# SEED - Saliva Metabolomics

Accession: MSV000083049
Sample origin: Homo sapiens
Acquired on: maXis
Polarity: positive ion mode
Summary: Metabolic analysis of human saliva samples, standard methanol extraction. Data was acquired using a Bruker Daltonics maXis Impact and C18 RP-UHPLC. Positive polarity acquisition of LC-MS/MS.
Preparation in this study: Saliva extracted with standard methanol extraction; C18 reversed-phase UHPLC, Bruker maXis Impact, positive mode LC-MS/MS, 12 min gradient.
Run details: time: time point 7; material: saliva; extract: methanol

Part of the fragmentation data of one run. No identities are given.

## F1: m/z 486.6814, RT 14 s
112.8961|24 114.8931|15 180.9039|5 196.8779|50 198.8767|7 212.8517|100 214.8500|24 218.8611|6
234.8328|7 292.7917|4 294.7888|4 298.8265|5 320.8082|15 336.7820|18 338.7823|4 338.8174|14
352.7581|10 354.7535|4 354.7896|12 370.7673|4

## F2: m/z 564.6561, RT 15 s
112.8964|40 114.8934|18 122.9257|6 180.9040|4 196.8772|22 198.8756|4 212.8520|100 214.8508|24
234.8330|4 250.8102|4 256.8149|3 276.8213|5 292.7921|11 294.7896|7 308.7683|5 336.7806|11
338.8203|4 352.7543|10 354.7931|12 356.7930|4 368.7299|7 370.7646|11

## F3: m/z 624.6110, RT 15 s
112.8964|82 114.8937|49 196.8783|37 212.8522|100 214.8506|19 256.8135|13 264.8458|8 276.8192|17
292.7928|22 336.7807|13 338.8167|12 352.7548|17 354.7934|30 366.7268|9 368.7236|11 370.7674|16
376.7701|11 386.0291|9 412.7478|9 428.7269|11 430.7224|8 622.0283|43

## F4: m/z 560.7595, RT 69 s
127.0878|13 155.0811|6 358.1446|6 372.1429|6 380.6566|11 381.1565|5 436.1903|24 436.6930|12
448.2050|5 462.2057|5 496.7257|11 497.2305|8 538.2485|10 538.7506|7 549.2340|6 549.7392|6
552.2495|11 552.7462|8 557.7521|23 558.2507|19 558.7502|8 560.7595|100

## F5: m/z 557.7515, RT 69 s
127.0881|29 155.0821|33 191.1179|12 266.1091|14 315.1217|14 358.1449|18 372.1490|15 380.6565|42
381.1567|19 429.1772|21 436.1898|84 436.6930|25 445.1910|12 448.2028|23 462.2097|19 493.7219|14
496.7292|20 538.2451|27 549.2357|33 549.7411|23 552.2484|21 557.7510|100

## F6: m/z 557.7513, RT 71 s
127.0863|29 155.0828|21 315.1230|13 324.1286|14 358.1491|19 372.1442|15 380.6563|70 381.1544|13
436.1896|91 436.6918|52 437.1909|20 445.1992|20 445.7019|11 463.1993|19 494.2181|14 535.7377|13
538.2405|12 549.2358|42 549.7402|17 550.2410|11 552.2474|19 557.7515|100

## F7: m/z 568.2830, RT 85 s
70.0664|22 115.0874|7 127.0870|100 128.0894|9 155.0816|69 156.0852|12 198.1272|8 226.1185|28
244.1292|38 252.1368|10 269.1618|9 288.0921|8 354.1797|9 380.1921|10 385.1960|7 482.7402|7
491.2424|14 491.7464|11 508.2477|7 539.7728|27 540.2774|7 568.2831|19

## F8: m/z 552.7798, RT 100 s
70.0661|15 115.0874|4 127.0865|78 128.0907|6 147.0763|5 155.0814|100 156.0848|8 195.1132|6
226.1195|8 244.1288|19 252.1336|16 289.1144|10 398.2065|5 427.2193|9 427.7203|3 475.7421|27
476.2452|14 524.2656|5 550.6010|9 550.9385|6 551.2660|6 552.7753|6

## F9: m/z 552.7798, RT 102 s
70.0657|20 115.0871|4 126.0546|5 127.0868|86 128.0894|7 155.0815|100 156.0850|11 195.1124|4
226.1189|7 244.1286|20 252.1338|13 385.1954|3 427.2180|11 427.7190|5 475.7431|27 476.2444|17
476.7433|5 506.7502|4 524.2691|3 524.7686|4 550.9350|4 552.7822|5

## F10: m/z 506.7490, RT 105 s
70.0658|7 127.0869|35 147.0767|5 155.0815|22 227.1040|3 244.1295|6 266.1086|4 371.1917|3
385.1887|11 385.6904|4 394.1925|3 421.1995|3 442.7206|30 443.2241|14 443.7227|5 476.2232|4
484.2386|8 484.7409|4 485.2439|4 498.2363|13 498.7379|5 506.7484|100

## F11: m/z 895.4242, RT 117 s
127.0870|4 155.0816|7 244.1290|10 269.1601|3 323.1700|2 331.1606|5 380.1930|6 411.1994|2
437.2120|4 454.2396|3 498.2309|3 548.2462|3 565.2724|10 566.2723|4 634.2918|6 635.2811|5
652.3032|20 653.3051|7 741.3504|7 877.4106|2 878.4009|4 895.4233|100

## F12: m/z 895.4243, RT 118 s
127.0865|5 155.0815|8 244.1292|10 269.1595|3 323.1715|3 331.1602|6 380.1929|6 437.2123|4
454.2393|3 498.2277|3 516.2396|3 548.2475|4 565.2700|10 566.2717|3 634.2916|6 635.2791|7
652.3023|22 653.3057|7 741.3516|6 877.4096|3 878.3990|3 895.4238|100

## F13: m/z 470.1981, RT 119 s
70.0651|41 127.0869|55 147.0769|20 155.0810|40 198.1221|21 244.1291|31 288.1155|77 332.1346|28
379.1476|19 388.1534|24 403.1595|58 403.6628|20 406.1643|29 421.1542|28 430.1736|21 444.6774|38
445.1792|32 458.6754|71 459.1780|46 467.1890|68 467.6873|34 470.1984|100

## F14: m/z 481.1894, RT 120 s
70.0660|12 127.0868|53 129.1027|27 155.0809|45 186.1239|10 198.1228|11 226.1181|17 244.1274|23
283.1382|21 288.0922|40 323.1727|14 374.1801|15 389.1785|14 431.2018|14 463.1698|36 464.1793|14
466.1838|83 466.6821|40 468.2575|17 473.1799|14 478.1767|14 481.1889|100

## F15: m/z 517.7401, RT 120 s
127.0874|16 155.0823|14 244.1294|9 266.1107|9 372.1599|15 444.6801|13 445.1852|12 458.6788|8
466.1870|9 467.1881|29 467.6907|11 470.7006|10 477.1714|12 481.1854|11 505.7259|8 509.2274|52
509.7299|15 510.2259|8 514.7314|29 515.2292|18 515.7347|9 517.7373|100

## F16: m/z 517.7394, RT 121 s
127.0871|24 155.0818|21 266.1124|10 315.1269|8 359.6510|7 372.1555|17 405.1901|7 445.1842|7
458.6761|14 467.1867|13 467.6898|11 470.1966|9 471.2373|7 481.1880|16 496.7271|7 506.2238|8
509.2251|23 509.7270|14 514.7287|26 515.2315|14 515.7404|7 517.7410|100

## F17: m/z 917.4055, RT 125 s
244.1265|1 508.2202|1 596.2448|1 646.2961|1 674.2919|1 789.3325|1 809.3445|1 871.3869|1
872.3937|1 873.4141|1 895.4291|4 896.4255|3 897.4266|2 900.3897|2 901.3909|2 903.3512|1
904.3539|1 917.4052|100

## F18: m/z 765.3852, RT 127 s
141.1023|16 147.0768|6 169.0966|23 170.1008|5 243.1447|4 244.1291|46 266.1501|14 337.1875|6
354.1767|20 394.2075|6 411.2339|15 451.2268|20 452.2336|5 494.2727|17 505.2391|6 522.2656|84
523.2687|27 597.3004|11 619.3175|5 694.3507|16 695.3513|5 765.3855|100

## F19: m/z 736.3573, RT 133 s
110.0717|20 197.1030|15 214.1292|13 257.1238|13 258.1082|11 266.1237|5 275.1346|6 412.1931|8
439.2407|6 496.2602|7 585.2969|12 585.7970|8 599.2956|11 599.7963|7 607.8083|10 608.3094|6
663.3245|11 663.8231|10 664.3252|5 727.8469|15 728.3465|10 736.3571|100

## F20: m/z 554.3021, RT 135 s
70.0656|19 126.0550|6 127.0864|100 128.0891|10 155.0811|98 156.0845|10 195.1125|6 226.1180|11
235.1172|5 244.1292|28 252.1340|13 323.1711|5 358.1457|10 372.1418|8 380.6535|12 422.1721|13
427.2148|11 475.7403|31 476.2437|13 535.2220|7 549.2161|10 554.3030|14

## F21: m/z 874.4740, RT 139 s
127.0863|2 155.0813|11 195.1122|2 244.1283|2 252.1335|8 253.1375|1 283.1756|3 349.1866|7
372.2231|2 380.2283|10 381.2319|2 477.2802|15 478.2834|4 503.2586|2 526.2969|2 623.3474|8
624.3495|3 631.3530|12 632.3568|5 720.4002|14 721.4036|6 874.4732|100

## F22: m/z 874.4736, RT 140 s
127.0866|4 155.0812|15 195.1129|2 244.1284|3 252.1337|12 253.1367|2 283.1752|4 349.1861|8
372.2221|2 380.2285|14 381.2303|3 477.2801|20 478.2837|5 503.2595|3 526.2962|2 623.3480|10
624.3516|4 631.3536|13 632.3563|5 720.4004|16 721.4033|6 874.4736|100

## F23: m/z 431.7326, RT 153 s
70.0664|45 110.0723|12 112.0884|8 115.0880|10 127.0878|100 128.0903|11 155.0829|35 185.1046|44
194.1306|14 195.1139|42 198.1250|9 212.1407|14 226.1203|24 237.1360|21 243.1107|11 244.0939|9
254.1627|51 261.1215|8 282.1582|8 341.1485|13 358.1750|30 408.2376|13

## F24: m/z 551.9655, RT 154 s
70.0664|27 84.0820|7 98.0613|13 126.0562|20 127.0879|100 128.0909|8 129.1036|37 147.1140|7
155.0830|92 156.0863|7 157.0980|8 167.1195|11 186.1256|23 195.1149|16 226.1208|13 252.1365|17
266.1153|7 283.1430|10 283.1789|32 323.1741|7 348.1906|9 380.2312|28

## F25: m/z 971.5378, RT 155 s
127.0881|2 155.0830|5 252.1365|6 283.1796|1 349.1904|6 350.1936|1 380.2324|5 381.2351|1
446.2427|3 477.2862|4 574.3395|7 575.3425|3 623.3563|6 624.3581|2 720.4089|6 721.4117|2
728.4141|6 729.4171|2 817.4623|13 818.4655|5 819.4673|1 971.5370|100

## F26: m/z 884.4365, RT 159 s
147.0760|15 157.0967|23 185.0914|17 227.1020|4 244.1283|100 245.1311|12 264.1348|4 283.1748|7
354.1760|5 372.1865|4 380.2270|12 467.2581|9 692.3682|4 749.3898|5 762.8755|9 763.3771|6
763.8804|4 792.3955|6 792.8956|5 875.9245|6 876.4270|5 884.4361|84

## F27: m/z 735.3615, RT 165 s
70.0646|27 110.0699|27 126.0530|18 127.0850|100 155.0793|88 195.1101|16 213.1198|22 226.1157|26
252.1054|12 252.1290|11 254.1566|11 335.1411|11 380.1788|12 466.2693|29 577.2761|15 605.2682|27
702.3205|12 717.3670|13 727.0330|16 727.3669|21 727.7032|14 735.3610|61

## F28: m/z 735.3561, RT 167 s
70.0642|23 98.0575|9 110.0693|10 126.0526|18 127.0840|65 129.0993|19 155.0783|100 156.0816|9
167.1148|10 195.1090|17 226.1138|21 244.1246|8 252.1292|25 283.1333|14 283.1684|10 349.1807|9
380.1852|9 380.2193|22 466.2670|11 477.2675|11 605.2630|8 735.3547|14

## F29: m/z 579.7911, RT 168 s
70.0641|76 84.0795|22 98.0581|20 110.0691|42 126.0523|43 127.0842|100 129.0996|45 155.0775|92
167.1144|23 195.1098|26 198.1201|27 203.0995|35 213.1191|31 226.1137|78 244.1237|56 252.1283|33
266.1078|43 283.1335|49 341.1711|21 380.1835|20 380.2191|35 487.7555|23

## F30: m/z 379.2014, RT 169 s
70.0642|7 95.0586|6 110.0689|8 112.0852|10 115.0849|14 116.0691|6 120.0786|15 138.0631|5
140.0796|18 155.0793|5 158.0894|12 166.0834|8 172.1049|6 173.0887|9 175.1161|6 197.1005|31
214.1262|7 215.1096|10 232.1363|100 233.1391|10 305.1551|15 379.2020|29

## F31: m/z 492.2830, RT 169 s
86.0954|18 112.0850|7 115.0845|8 120.0785|6 140.0791|5 158.0891|5 166.0831|5 171.1095|5
172.1053|11 175.1158|18 197.0997|18 215.1099|10 232.1364|5 305.1550|23 306.1579|5 310.1830|5
327.2076|9 328.1942|5 345.2178|86 346.2207|16 362.1757|9 492.2828|100

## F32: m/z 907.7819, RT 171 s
155.0789|12 157.0942|34 185.0883|21 226.1141|16 244.1245|67 283.1351|14 283.1711|19 380.2214|40
409.2230|11 457.7484|23 458.2502|12 477.2715|16 574.3223|12 598.8111|25 599.3121|19 623.3378|25
720.3880|26 721.3904|10 762.8630|13 763.3649|10 817.4382|22 907.7812|100

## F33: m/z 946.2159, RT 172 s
70.0643|16 126.0526|15 127.0847|15 155.0785|29 157.0944|40 185.0883|24 195.1094|14 226.1147|31
244.1244|100 266.1084|24 283.1343|28 283.1707|19 380.2210|34 752.0454|15 752.3790|17 762.8646|20
763.3666|17 942.7877|31 943.1245|42 943.4597|44 943.7925|25 946.2169|35

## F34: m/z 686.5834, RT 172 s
70.0643|41 126.0519|26 127.0847|60 129.0999|53 147.0735|34 155.0788|87 157.0938|99 185.0887|36
186.1199|25 195.1086|34 226.1139|50 244.1245|100 252.1285|25 266.1076|23 283.1344|46 283.1707|54
380.2205|79 409.2239|25 457.7482|25 477.2685|23 526.2869|23 623.3367|58

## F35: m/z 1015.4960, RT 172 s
70.0647|8 126.0541|7 127.0840|22 155.0789|36 226.1136|13 244.1250|26 252.1282|9 266.1073|8
283.1356|14 380.2229|18 477.2398|6 477.2679|10 495.2452|7 574.3171|7 623.3386|10 720.3906|9
833.3686|7 914.4895|7 937.9602|8 938.4556|7 1013.5150|34 1015.4958|100

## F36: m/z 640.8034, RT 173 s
70.0646|12 101.0695|8 155.0789|7 186.0840|6 203.0994|100 204.1028|9 209.0884|6 216.0943|5
226.1140|6 243.1047|6 266.1089|19 283.1352|11 308.1911|5 313.1454|4 335.1652|7 363.1592|8
380.1878|4 448.2475|6 476.2435|6 493.2668|7 533.2628|5 550.2889|7

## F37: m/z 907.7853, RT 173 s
70.0646|12 155.0789|16 157.0947|38 185.0891|25 226.1150|21 244.1252|74 283.1358|21 283.1718|23
380.2221|43 457.7492|24 458.2507|13 477.2726|17 526.2897|12 574.3236|12 598.8130|28 599.3149|18
623.3398|26 720.3898|28 762.8672|16 763.3683|16 817.4426|22 907.7849|100

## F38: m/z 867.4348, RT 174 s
70.0648|26 115.0848|18 126.0532|23 127.0844|37 129.1009|34 155.0795|56 195.1098|28 198.1201|18
226.1149|100 244.1252|95 252.1304|17 283.1356|53 283.1706|25 356.1837|16 380.2207|56 477.2703|25
574.3246|16 623.3400|18 720.3915|16 769.3836|27 769.8836|30 867.4313|38

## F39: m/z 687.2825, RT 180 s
86.0949|6 133.0582|17 136.0729|100 137.0763|10 230.0720|4 231.0566|8 233.0873|5 248.0826|26
249.1543|81 250.1579|14 251.0974|17 277.1485|53 278.1518|9 279.0914|28 392.1726|5 393.1314|5
394.1177|5 411.1418|28 412.1451|6 440.2069|6 555.2316|7 687.2818|9

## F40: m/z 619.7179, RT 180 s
70.0644|57 84.0431|39 86.0951|68 115.0842|38 141.0993|35 148.0574|38 157.0940|39 169.0931|39
181.0566|31 195.1089|30 226.0778|57 226.1138|100 244.0878|30 283.1333|35 294.1381|52 310.1692|32
311.1661|59 328.1071|33 391.1515|43 407.2186|46 412.1720|30 539.9940|47

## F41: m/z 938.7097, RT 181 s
70.0643|26 127.0844|52 136.0723|34 155.0784|100 198.1204|18 226.1136|63 252.1291|27 283.1337|19
297.1500|27 336.1128|45 354.1700|35 471.1751|18 786.0651|50 786.3990|50 786.7331|40 787.0698|19
884.7808|39 885.1130|60 885.4471|45 885.7809|23 900.1939|23 938.7120|60

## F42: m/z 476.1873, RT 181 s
84.0792|37 88.0382|17 102.0535|25 111.0534|18 112.0853|19 120.0788|48 129.0995|59 139.0475|29
157.0576|16 167.0422|23 175.1159|100 240.0941|16 268.0874|41 296.1842|19 314.1867|23 360.2299|28
375.8570|16 381.8618|42 382.1955|39 424.7495|24 425.2502|16 427.2709|39

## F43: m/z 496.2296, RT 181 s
115.0485|16 136.0732|100 137.0767|9 157.0580|25 167.0424|7 174.0840|17 185.0517|19 202.0784|62
203.0813|5 233.0878|5 250.1149|9 295.1597|17 320.1174|20 321.1221|5 365.1375|3 433.1979|4

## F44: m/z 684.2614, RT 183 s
70.0669|47 84.0466|42 86.0983|74 102.0569|36 130.0524|37 148.0630|98 155.0838|61 181.0632|36
226.0857|85 226.1217|100 228.1376|43 241.0857|38 259.0955|77 294.1501|41 311.1754|67 339.1709|62
354.1811|36 391.1664|40 408.1941|43 412.1891|39 474.1897|38 582.2573|38

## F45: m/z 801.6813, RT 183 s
70.0667|30 126.0572|34 127.0884|41 155.0837|87 167.1197|20 183.1522|40 195.1158|32 226.1220|70
252.1375|40 349.1914|35 354.1831|35 354.2191|21 451.2725|45 514.2571|50 514.7587|25 548.3242|28
656.0258|81 656.3601|100 656.6941|58 657.0280|26 674.3352|31 748.3928|23

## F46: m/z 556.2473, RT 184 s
70.0666|18 116.0724|7 127.0886|16 136.0789|6 155.0846|15 193.1014|8 209.0941|4 213.1266|42
214.1303|5 240.1495|7 268.1452|8 279.1378|18 280.1421|5 304.1800|5 309.6629|9 336.1592|13
434.2373|15 434.7387|7 448.2383|4 505.7660|11 506.2713|6 554.2956|100

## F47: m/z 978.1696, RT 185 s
155.0835|18 226.1218|46 244.1330|17 297.1595|28 323.1768|12 340.2021|13 354.1819|18 451.2363|40
455.2292|15 544.2927|38 544.7946|20 697.8508|15 698.3499|12 745.3726|13 769.4056|100 769.9071|92
770.4088|39 770.9105|15 805.4343|20 862.4647|13 917.4810|19 917.9844|19

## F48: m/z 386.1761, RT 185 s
70.0667|3 103.0555|6 110.0724|3 120.0824|100 121.0843|9 129.1026|4 136.0781|25 137.0802|5
165.0565|16 177.1049|7 182.0836|23 193.1008|8 239.1050|9 270.1953|5

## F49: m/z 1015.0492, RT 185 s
127.0888|19 155.0839|36 195.1151|4 226.1221|7 244.1320|20 252.1379|17 349.1921|7 354.1838|5
389.1858|7 451.2708|8 548.3253|23 549.3276|7 674.3339|5 694.3951|5 777.3661|8 791.4493|22
792.4522|10 937.5086|16 938.0121|15 938.5132|8 1001.5896|4 1015.0491|100

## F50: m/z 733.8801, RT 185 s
70.0669|30 115.0888|26 127.0881|34 155.0836|66 169.0997|20 195.1170|20 198.1270|19 226.1217|100
227.1251|15 252.1378|22 266.1543|17 283.1424|17 297.1613|29 323.1760|14 337.1552|19 340.2022|24
349.1894|15 354.1836|31 451.2346|45 455.2329|23 544.2934|34 544.7949|20

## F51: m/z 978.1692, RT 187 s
127.0887|10 155.0839|20 226.1222|45 266.1546|11 297.1583|29 349.1913|10 354.1812|22 451.2357|37
455.2311|14 544.2910|36 544.7938|19 697.8516|18 745.3685|14 769.4044|100 769.9070|83 770.4072|35
770.9086|16 804.9250|10 805.4332|19 862.4619|16 917.4827|20 917.9800|19

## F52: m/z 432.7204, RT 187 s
70.0662|3 72.0823|8 84.0467|5 86.0980|64 130.0519|7 147.0778|4 183.1525|4 185.1672|100
186.1714|12 213.1625|43 214.1661|6 219.1371|23 241.0850|4 266.1165|12

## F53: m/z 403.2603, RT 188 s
86.0980|46 87.1015|3 128.1084|5 173.1309|100 174.1340|9 199.1837|3 201.1259|18 203.1416|12

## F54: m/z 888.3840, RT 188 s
136.0774|21 202.0851|52 248.0915|11 249.1629|9 277.1596|10 279.1013|9 320.1279|8 337.1565|8
365.1503|100 366.1523|16 411.1568|18 438.2385|7 450.2391|8 461.2101|7 478.2353|36 479.2393|10
524.2417|9 641.3013|12 642.3018|6 756.3265|7 886.4132|56 888.3864|24

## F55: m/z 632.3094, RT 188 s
70.0662|16 84.0456|6 101.0726|11 127.0887|6 183.0801|7 203.1055|100 204.1070|12 216.1030|8
243.1101|10 266.1167|67 267.1215|10 326.1525|7 335.1761|28 363.1718|30 364.1724|7 448.2582|21
458.2055|10 476.2562|24 477.2640|10 533.2761|10 568.2518|6 586.2670|6

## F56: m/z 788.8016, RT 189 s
145.0620|12 173.0581|30 175.1212|32 199.0742|12 230.0802|22 304.1649|42 314.1036|13 345.1069|16
433.2092|41 525.1647|13 543.1718|21 548.2367|100 549.2397|24 653.2215|9 661.3214|55 662.3241|20
671.2314|17 731.3057|11 739.8123|31 740.3130|25 740.8156|13 788.7999|27

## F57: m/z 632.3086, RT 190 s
129.1046|15 157.0629|14 175.1212|33 203.1044|11 254.0806|14 266.1174|10 268.0966|15 288.2066|20
435.2764|42 436.2791|9 445.7461|18 446.2445|9 471.7429|10 494.2528|29 494.7552|16 529.2582|12
537.7689|100 538.2702|62 538.7737|12 563.3719|21 586.7583|52 587.2602|31

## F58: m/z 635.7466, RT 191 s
129.1034|20 157.0624|15 175.1209|48 254.0797|19 268.0961|20 288.2066|24 296.0913|11 435.2749|50
436.2787|13 445.7441|21 480.2570|11 494.2527|26 494.7540|17 528.7616|12 529.2611|15 537.7678|100
538.2692|73 538.7726|24 563.3707|26 586.7567|56 587.2582|37 587.7582|15

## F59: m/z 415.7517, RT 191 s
70.0664|16 86.0981|5 116.0724|6 126.0563|4 129.1059|9 167.1212|5 195.1154|9 197.1062|19
199.1428|5 213.1259|15 214.1318|53 215.1333|6 216.1255|8 247.1688|7 253.1493|4 261.1658|9
279.1382|4 299.2230|30 300.2238|6 311.1852|5 327.2172|100 328.2200|22

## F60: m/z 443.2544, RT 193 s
70.0665|17 127.0878|4 142.0881|8 183.1512|4 187.1099|38 188.1122|3 229.1572|100 230.1599|14

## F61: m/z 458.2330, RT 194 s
86.0981|9 119.0502|4 136.0773|100 137.0810|11 165.0560|3 182.0831|5 249.1623|26 250.1660|4
295.1682|4

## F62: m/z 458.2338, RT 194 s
86.0979|13 119.0502|3 136.0774|100 137.0804|9 165.0561|4 182.0830|5 249.1619|20

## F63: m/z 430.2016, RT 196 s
74.0615|6 91.0558|5 119.0506|7 120.0823|15 136.0774|100 137.0807|11 166.0882|22 167.0907|3
175.0884|5 187.1469|3 192.1037|52 193.1074|6 202.0882|9 221.1318|4 237.1259|19 265.1210|3
267.1364|13
